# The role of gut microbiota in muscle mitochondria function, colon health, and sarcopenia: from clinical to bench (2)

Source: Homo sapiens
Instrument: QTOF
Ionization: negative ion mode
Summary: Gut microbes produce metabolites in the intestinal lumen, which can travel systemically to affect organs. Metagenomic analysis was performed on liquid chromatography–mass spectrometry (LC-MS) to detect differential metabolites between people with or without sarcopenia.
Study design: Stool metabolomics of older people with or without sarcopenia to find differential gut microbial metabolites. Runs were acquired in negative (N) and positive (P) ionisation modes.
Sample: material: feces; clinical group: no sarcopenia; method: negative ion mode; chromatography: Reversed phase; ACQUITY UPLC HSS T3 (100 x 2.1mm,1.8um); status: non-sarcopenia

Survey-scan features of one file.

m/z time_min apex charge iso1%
241.181 8.50 8.6e2 - -
257.819 8.50 7.5e2 - -
244.199 8.51 4.2e2 - -
176.837 8.51 2.8e2 - -
210.949 8.52 1.1e3 - -
60.988 8.52 2.9e2 - -
211.946 8.53 1.1e3 - -
143.868 8.53 3.7e2 - -
170.887 8.54 6.5e2 - -
204.971 8.54 3.2e2 - -
218.876 8.55 7.6e2 - -
554.343 8.55 3.7e2 - -
143.991 8.55 3.7e2 - -
191.858 8.55 3.0e2 - -
199.902 8.56 7.1e2 - -
243.790 8.56 4.4e2 - -
172.884 8.58 5.1e2 - -
415.280 8.62 4.1e2 - -
171.139 8.62 2.4e2 - -
271.227 8.63 1.0e3 - -
241.793 8.63 6.7e2 - -
198.907 8.63 4.5e2 - -
479.245 8.63 4.3e2 - -
101.925 8.67 3.3e2 - -
176.836 8.67 3.1e2 - -
102.924 8.67 2.9e2 - -
537.254 8.68 1.1e3 1 32
905.559 8.68 6.7e2 - -
255.232 8.68 1.1e3 - -
295.227 8.68 9.0e2 - -
510.235 8.68 4.4e2 - -
534.280 8.68 3.3e2 - -
160.935 8.69 3.6e2 - -
311.222 8.70 8.7e2 - -
141.016 8.77 1.1e3 - -
455.246 8.77 4.3e2 - -
307.203 8.78 4.3e2 - -
497.292 8.79 3.7e2 - -
197.190 8.80 4.7e2 - -
373.273 8.81 5.8e2 - -
247.892 8.81 5.3e2 - -
481.261 8.81 4.7e2 - -
143.991 8.83 3.7e2 - -
467.246 8.83 6.2e2 - -
270.974 8.83 3.0e2 - -
537.323 8.84 7.7e2 - -
200.173 8.85 3.2e2 - -
119.947 8.86 3.9e2 - -
101.925 8.87 2.6e2 - -
101.002 8.88 4.9e2 - -
351.254 8.88 9.2e2 - -
331.204 8.89 4.2e2 - -
198.907 8.91 3.5e2 - -
143.991 8.92 4.0e2 - -
204.970 8.93 3.2e2 - -
255.196 8.97 5.5e2 - -
59.015 8.98 7.3e2 - -
201.802 9.00 3.5e2 - -
436.282 9.03 6.7e2 - -
160.935 9.03 3.2e2 - -
466.294 9.06 3.1e2 - -
226.978 9.06 3.0e2 - -
580.359 9.07 4.3e2 - -
583.334 9.07 3.6e2 - -
269.211 9.08 9.1e2 - -
82.954 9.08 3.6e2 - -
333.219 9.10 5.2e2 - -
194.989 9.10 2.6e2 - -
101.925 9.11 4.0e2 - -
195.932 9.13 2.5e2 - -
154.943 9.14 4.0e2 - -
612.894 9.14 2.7e2 - -
199.851 9.15 2.3e2 - -
211.171 9.16 3.0e2 - -
143.991 9.23 2.9e2 - -
293.210 9.24 3.5e2 - -
379.245 9.25 7.0e2 - -
382.219 9.25 5.5e2 - -
335.217 9.26 4.5e2 - -
185.118 9.27 3.9e2 - -
114.949 9.27 3.4e2 - -
253.794 9.29 3.0e2 - -
462.297 9.30 3.5e2 - -
285.242 9.32 6.8e2 - -
159.939 9.34 4.2e2 - -
568.360 9.35 1.2e3 1 38
571.334 9.35 1.2e3 - -
626.274 9.35 5.9e2 1 43
544.315 9.35 5.2e2 - -
494.323 9.35 4.1e2 - -
194.989 9.35 2.8e2 - -
143.991 9.35 2.5e2 - -
201.802 9.37 2.9e2 - -
535.308 9.37 5.8e2 - -
298.247 9.38 3.2e2 - -
138.019 9.44 2.8e2 - -
786.837 9.45 2.8e2 - -
136.867 9.47 5.1e2 - -
210.949 9.47 4.1e2 - -
241.793 9.47 2.9e2 - -
